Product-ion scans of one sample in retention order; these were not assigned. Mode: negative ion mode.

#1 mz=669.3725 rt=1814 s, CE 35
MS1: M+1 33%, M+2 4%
198.1487 85
242.2078 999
281.1969 130
298.1766 743
315.2798 314
353.2007 244
370.3302 118
426.2884 223
443.3579 59
444.4358 59
452.4822 122
598.3578 79
651.5410 100
652.4611 70

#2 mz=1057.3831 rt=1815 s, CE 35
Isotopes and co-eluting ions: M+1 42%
579.3445 40
621.1960 37
639.2709 417
722.3019 32
740.2595 999
865.3563 52
956.3552 37
967.3257 626

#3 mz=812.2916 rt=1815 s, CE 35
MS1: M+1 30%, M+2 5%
315.9022 12
332.1583 14
376.3621 44
418.3557 11
429.2755 13
436.2360 500
495.0951 16
537.2162 999
608.3222 10
662.2081 55
722.2366 473
793.5069 16
794.5458 20

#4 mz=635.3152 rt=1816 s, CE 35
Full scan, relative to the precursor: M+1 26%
283.2839 20
301.2818 16
387.1660 10
486.4235 14
506.4432 29
560.4739 27
575.5351 64
593.4387 103
600.4096 146
617.4089 999
618.3401 101

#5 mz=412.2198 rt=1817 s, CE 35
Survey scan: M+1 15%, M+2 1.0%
127.0084 63
128.0446 13
145.0668 12
180.0799 23
198.1371 36
206.0721 30
209.1382 64
224.0984 85
242.1195 327
248.2064 186
266.1486 999
350.3138 18
368.2925 47
394.2313 184

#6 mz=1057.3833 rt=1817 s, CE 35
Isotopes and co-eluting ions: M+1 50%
579.2584 27
621.2678 42
639.3625 436
722.3053 11
740.2651 999
865.4072 52
907.4904 14
956.4120 37
967.3201 667

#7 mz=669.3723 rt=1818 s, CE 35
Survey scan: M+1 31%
198.2489 41
242.2386 999
281.1301 86
298.2015 720
299.1810 51
315.2950 281
353.3014 218
370.3385 97
426.4004 166
444.4442 45
540.5007 41
608.3480 44
651.3193 119
652.4578 180

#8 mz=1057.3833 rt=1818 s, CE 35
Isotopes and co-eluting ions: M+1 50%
579.2287 36
580.4974 28
621.2554 41
622.3651 25
639.2545 350
640.3228 399
723.4400 14
740.3238 999
741.3075 878
866.0186 55
956.0491 19
957.3416 48
967.2542 441
968.2369 910

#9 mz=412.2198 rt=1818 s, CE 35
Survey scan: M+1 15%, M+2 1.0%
127.0005 72
128.0197 28
198.1496 34
206.1079 32
209.1193 65
242.1423 315
243.2030 45
248.2584 136
249.2442 19
266.1863 999
267.2732 200
368.3475 39
394.2570 167
395.3391 57

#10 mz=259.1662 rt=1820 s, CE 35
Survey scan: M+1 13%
84.9952 98
112.9878 16
129.0452 59
130.0407 18
145.0091 627
173.2045 13
197.1501 61
213.1734 23
215.1552 999
241.1865 290

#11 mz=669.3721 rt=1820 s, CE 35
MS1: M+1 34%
198.1977 109
242.1745 999
281.1477 71
298.1691 975
315.2847 398
353.3062 238
370.2030 70
426.3143 231
443.4295 64
452.4224 114
554.4644 63
625.5154 87
651.3057 136
652.5226 164

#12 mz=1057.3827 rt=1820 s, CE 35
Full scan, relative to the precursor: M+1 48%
579.4839 102
580.3454 49
622.3210 58
639.3010 519
640.3640 539
740.2554 999
741.2277 960
865.2996 33
866.4471 101
908.2184 31
956.3975 44
957.5258 57
967.2374 599
968.2290 946

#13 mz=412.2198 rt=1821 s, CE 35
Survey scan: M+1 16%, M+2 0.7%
127.0379 60
198.1534 36
206.0197 32
209.2011 55
224.2059 77
242.1370 285
243.1940 58
248.1255 160
249.2833 40
266.1475 999
267.1728 249
368.2443 32
394.2298 202
395.2157 72

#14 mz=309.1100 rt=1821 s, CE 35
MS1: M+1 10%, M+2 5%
118.9959 51
127.9375 929
135.0612 21
145.0923 21
157.0211 14
163.0071 120
185.0601 11
247.1577 36
248.0797 36
265.1975 190
273.0448 11
278.2617 14
291.0930 999
292.0182 35

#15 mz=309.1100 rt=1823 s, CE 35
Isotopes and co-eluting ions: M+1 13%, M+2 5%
118.9606 43
127.9878 839
145.1105 20
154.0806 21
163.0319 152
185.0231 14
247.2268 41
248.0417 48
265.1025 74
291.1109 999
292.1150 12

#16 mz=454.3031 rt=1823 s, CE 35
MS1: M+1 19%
139.8285 46
144.0686 999
194.1257 988
227.2274 47
238.1505 440
244.2769 72
295.2084 159
339.2847 883
364.2586 107
386.2265 41
392.3733 39
408.2857 87
410.3801 489
436.3484 39

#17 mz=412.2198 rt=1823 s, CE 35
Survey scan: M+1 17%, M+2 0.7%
127.0845 51
198.1770 32
206.1959 30
209.1641 60
224.1672 68
242.1246 305
243.1918 59
248.2168 161
249.1772 32
266.1504 999
267.2491 229
368.3559 43
394.2560 182
395.2868 70

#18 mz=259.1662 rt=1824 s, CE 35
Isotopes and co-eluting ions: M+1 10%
85.0400 80
114.9664 11
127.9389 31
129.0390 85
130.0053 29
145.0755 634
173.1904 19
197.1315 47
213.1176 15
215.2271 999
241.1228 569

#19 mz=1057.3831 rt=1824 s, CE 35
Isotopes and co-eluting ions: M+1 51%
579.3546 45
622.2222 43
639.3127 388
640.2614 394
723.3607 32
740.2771 888
741.3462 834
833.3383 34
865.4684 31
866.5541 32
956.2523 47
957.4904 112
967.2119 373
968.2904 999

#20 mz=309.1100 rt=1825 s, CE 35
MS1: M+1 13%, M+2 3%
119.0596 51
128.0204 772
135.0687 15
163.0725 115
185.0503 11
247.1567 29
248.2071 31
265.2508 108
272.9119 12
291.1361 999
292.1263 14

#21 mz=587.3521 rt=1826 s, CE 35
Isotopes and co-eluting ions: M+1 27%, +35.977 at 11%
370.3663 19
513.6025 16
525.4340 27
543.4918 999
557.3931 27
569.3673 25
570.2919 17

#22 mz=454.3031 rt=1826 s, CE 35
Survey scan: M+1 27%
144.0531 810
194.1419 777
229.1824 37
238.1871 274
295.2800 163
338.3964 186
339.3209 999
364.8695 41
375.2282 39
408.1478 50
410.3949 409
412.3463 42
423.6639 47
436.3134 116

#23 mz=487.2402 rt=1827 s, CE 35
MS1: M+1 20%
210.0432 11
223.0965 21
224.1610 11
241.2560 12
340.2942 297
355.2974 23
358.3013 503
397.2859 21
425.2002 27
441.1753 12
443.1812 19
444.4203 10
469.2024 999
470.2562 46

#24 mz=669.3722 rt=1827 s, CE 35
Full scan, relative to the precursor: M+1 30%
198.1577 118
242.2251 999
243.3050 135
281.1818 110
298.2823 587
299.2031 139
315.2512 224
353.3981 218
354.3669 65
370.2770 126
426.2633 165
427.2839 58
651.6812 61
652.5053 119

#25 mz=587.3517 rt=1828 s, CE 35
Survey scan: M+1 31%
370.3237 18
525.4985 15
543.4191 999
544.4744 11
557.3282 11
569.4065 29
570.3558 31

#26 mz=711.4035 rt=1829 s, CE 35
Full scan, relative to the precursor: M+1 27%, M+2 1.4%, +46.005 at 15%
241.0603 15
322.3967 20
323.2222 26
340.4169 82
451.5412 43
469.3179 39
484.4730 12
564.7709 25
565.4858 16
582.5413 999
667.5701 31
675.0381 11
694.1158 26

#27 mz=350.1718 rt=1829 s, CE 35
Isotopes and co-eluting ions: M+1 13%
167.1479 11
200.1865 11
217.0742 10
275.2268 999
287.1400 13
289.1957 12
306.2184 372
332.3220 21

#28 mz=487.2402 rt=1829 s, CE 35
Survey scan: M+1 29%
146.0701 22
251.1291 12
259.2296 18
338.3487 13
340.3061 297
355.3022 18
358.3008 455
397.2084 24
425.3589 16
427.2885 12
443.1798 28
469.2097 999

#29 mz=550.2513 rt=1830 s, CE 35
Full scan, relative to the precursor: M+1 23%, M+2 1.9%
180.0575 59
223.2104 94
238.0912 272
245.9957 52
256.1038 980
263.1631 182
264.0815 110
281.2070 393
282.2015 33
293.2829 62
384.9239 52
434.2325 63
531.6517 90
532.3183 999

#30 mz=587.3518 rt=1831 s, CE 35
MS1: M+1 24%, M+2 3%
370.3961 19
543.3991 999
544.3541 29
557.3704 13
569.4061 40
570.3253 53

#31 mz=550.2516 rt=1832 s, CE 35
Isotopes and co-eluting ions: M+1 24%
180.1241 38
223.1639 64
238.1162 212
246.2120 28
256.1529 899
263.2297 66
275.2083 30
281.1353 335
282.2914 62
293.2415 61
404.1726 25
488.3740 28
506.4455 54
532.2820 999

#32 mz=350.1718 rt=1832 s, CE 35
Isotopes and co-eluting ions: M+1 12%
167.1229 16
200.1577 35
275.1493 999
276.2396 13
286.1615 17
287.2413 14
306.1918 426
320.2773 11

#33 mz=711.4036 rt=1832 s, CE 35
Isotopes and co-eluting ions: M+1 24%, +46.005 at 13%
226.2790 16
323.2816 18
340.3604 92
355.3487 54
451.1765 26
469.4826 25
484.4744 11
582.4217 999
621.2895 11
622.2750 11
667.4731 26

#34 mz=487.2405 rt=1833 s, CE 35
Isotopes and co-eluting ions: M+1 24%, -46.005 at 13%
227.0246 10
241.1746 16
245.1896 17
340.3081 375
358.3487 545
397.3362 17
425.2796 15
441.1130 21
443.3902 39
449.1828 16
468.4126 73
469.3992 999
470.3956 26

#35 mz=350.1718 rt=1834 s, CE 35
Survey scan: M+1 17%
167.1662 20
179.0681 20
198.1036 17
200.0673 54
242.0874 14
275.2150 999
287.2691 14
306.2797 395
332.3334 10

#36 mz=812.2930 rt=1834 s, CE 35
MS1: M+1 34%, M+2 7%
376.1759 15
436.1641 420
437.2012 102
537.1826 999
538.1833 241
662.2938 51
663.3887 17
722.1788 484
723.1815 150

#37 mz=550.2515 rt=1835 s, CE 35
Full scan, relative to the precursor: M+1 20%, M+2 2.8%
180.0653 33
223.1505 43
238.1389 208
246.2141 46
256.1767 838
263.1702 104
264.0068 50
275.1047 32
281.2430 273
339.3792 30
435.0342 29
504.3812 40
506.6035 33
532.2999 999

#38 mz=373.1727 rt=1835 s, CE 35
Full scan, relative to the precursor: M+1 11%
128.0185 169
131.0579 21
223.1451 22
241.1212 999
242.1535 172
243.2697 16
258.1293 25
259.3060 39
283.1258 35
327.1952 12
329.3059 39
338.3002 108
355.1891 500
356.2084 185

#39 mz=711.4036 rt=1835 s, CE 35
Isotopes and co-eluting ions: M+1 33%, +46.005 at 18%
226.1298 12
305.2040 14
322.8612 41
323.8077 11
340.3318 39
355.3796 17
451.4163 30
469.1646 11
484.2080 13
565.4219 11
582.5297 999
667.2438 17
693.3369 18
694.3301 16

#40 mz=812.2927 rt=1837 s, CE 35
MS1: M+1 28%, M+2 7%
316.2076 12
376.1774 33
418.2239 22
436.2059 473
537.1153 999
662.3798 60
722.1787 441

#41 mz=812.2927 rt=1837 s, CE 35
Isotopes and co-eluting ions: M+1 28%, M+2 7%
316.2413 11
376.3193 30
436.2009 434
437.2711 74
537.1369 999
538.1505 245
662.2772 49
722.1620 551
723.2105 129

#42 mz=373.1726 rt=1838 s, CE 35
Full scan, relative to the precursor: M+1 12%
127.9909 169
131.0229 54
224.1512 31
241.1395 999
242.1324 172
259.2091 95
283.1700 64
321.2491 29
327.1229 42
328.2841 71
329.2962 36
338.2104 95
355.1573 747
356.2856 215

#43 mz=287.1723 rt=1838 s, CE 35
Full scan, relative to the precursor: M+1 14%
173.0457 20
201.1836 50
209.2330 14
227.1398 179
243.1870 34
245.2303 999
252.1161 15
257.2365 54
269.1367 21
270.1681 134

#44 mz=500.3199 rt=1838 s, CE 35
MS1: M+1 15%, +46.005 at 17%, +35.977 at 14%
285.2130 13
456.4143 999
482.4569 26

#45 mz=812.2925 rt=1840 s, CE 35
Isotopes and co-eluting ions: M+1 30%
316.2332 11
376.2813 27
418.3271 19
436.2332 496
537.1560 999
662.3710 47
722.1838 462

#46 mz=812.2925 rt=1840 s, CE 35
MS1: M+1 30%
376.2166 23
418.1482 13
436.1967 411
437.2253 67
537.1085 999
538.2280 196
662.2877 38
722.1340 496
723.2547 118

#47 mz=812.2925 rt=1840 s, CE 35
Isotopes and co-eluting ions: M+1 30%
377.2990 23
419.4077 21
420.1884 17
436.1584 358
437.2834 316
438.2284 214
537.1290 589
538.1511 999
539.2239 708
662.5984 18
663.3671 76
722.2274 91
723.1888 548
724.1523 385

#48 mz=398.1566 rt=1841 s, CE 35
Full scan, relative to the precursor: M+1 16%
127.9672 140
146.0715 13
180.0969 31
198.0655 134
251.1467 13
269.1505 999
352.2263 12
354.2157 40
380.2642 19

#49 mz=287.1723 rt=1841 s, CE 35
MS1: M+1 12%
116.0172 17
173.1210 19
201.2028 47
209.1828 11
226.1240 12
227.1201 152
229.1970 12
243.1651 38
245.1369 999
252.1483 12
257.1830 48
269.2913 26
270.1786 94

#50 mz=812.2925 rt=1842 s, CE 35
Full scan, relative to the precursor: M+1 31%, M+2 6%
376.2625 32
418.0549 21
436.1730 458
537.1420 999
662.3331 44
722.1255 438

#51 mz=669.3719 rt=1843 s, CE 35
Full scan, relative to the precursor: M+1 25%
197.9728 54
242.2392 999
281.2182 124
298.2324 777
314.6946 47
315.3395 170
353.2374 278
370.3632 61
426.2409 156
442.2436 44
452.2916 63
633.4366 52
651.3965 197
652.4835 123

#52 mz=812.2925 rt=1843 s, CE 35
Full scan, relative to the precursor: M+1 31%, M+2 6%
376.4120 17
418.1082 17
418.9653 21
436.1624 325
437.2268 293
438.1515 115
537.2711 714
538.2136 999
539.2498 293
663.2910 57
664.3333 16
722.4036 149
723.2019 665
724.2706 220

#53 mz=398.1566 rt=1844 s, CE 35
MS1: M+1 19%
128.0349 129
146.0177 32
179.9958 27
198.0144 84
233.0372 12
251.1972 14
269.2138 999
308.2105 13
354.3394 22
380.2139 19

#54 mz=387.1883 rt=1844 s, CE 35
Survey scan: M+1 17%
128.0653 14
238.1598 206
241.1882 29
256.2020 80
258.2755 46
341.2404 37
368.3333 19
369.2550 999

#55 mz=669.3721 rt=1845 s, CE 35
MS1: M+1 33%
198.1487 150
242.1877 999
281.2915 119
298.2770 941
315.1916 321
353.1875 294
370.3851 188
409.3867 61
426.3470 197
483.3115 73
539.4476 61
543.5741 65
651.6242 172
652.5516 111

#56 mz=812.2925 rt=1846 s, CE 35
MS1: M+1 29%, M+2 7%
376.0684 26
377.4383 35
378.2950 18
436.2103 258
437.1813 382
438.2151 157
537.1456 518
538.1580 999
539.1803 520
663.3989 83
664.3141 31
722.2486 75
723.2103 405
724.1636 375

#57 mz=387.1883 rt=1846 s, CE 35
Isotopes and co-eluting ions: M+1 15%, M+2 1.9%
127.9412 15
238.0817 225
241.1686 43
256.1578 90
258.2372 34
297.1368 14
341.2233 17
343.3704 13
369.2254 999

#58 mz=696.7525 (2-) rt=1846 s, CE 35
290.1638 294
318.2851 136
395.4044 66
455.2820 104
551.3996 186
564.3759 255
603.3431 83
621.5740 149
665.8245 108
674.8979 232
687.8936 63
812.3376 156
1103.3198 999
1104.1862 74

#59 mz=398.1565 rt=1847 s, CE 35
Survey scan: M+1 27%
127.9673 167
145.9760 12
180.1031 24
198.1168 125
251.1952 20
269.2294 999
283.1901 10
352.2864 19
354.1991 63
355.4141 11
380.2601 12

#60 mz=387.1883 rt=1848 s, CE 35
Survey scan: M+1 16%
127.9933 14
238.0758 220
241.1875 35
256.1849 109
258.2102 45
341.2076 17
343.2217 16
369.2267 999

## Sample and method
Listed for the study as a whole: food metagenome, blank sample
Mass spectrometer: LTQ-FT (Thermo Fisher Scientific)
Sample: food: Cheese (Parmesan); organism: food metagenome
Data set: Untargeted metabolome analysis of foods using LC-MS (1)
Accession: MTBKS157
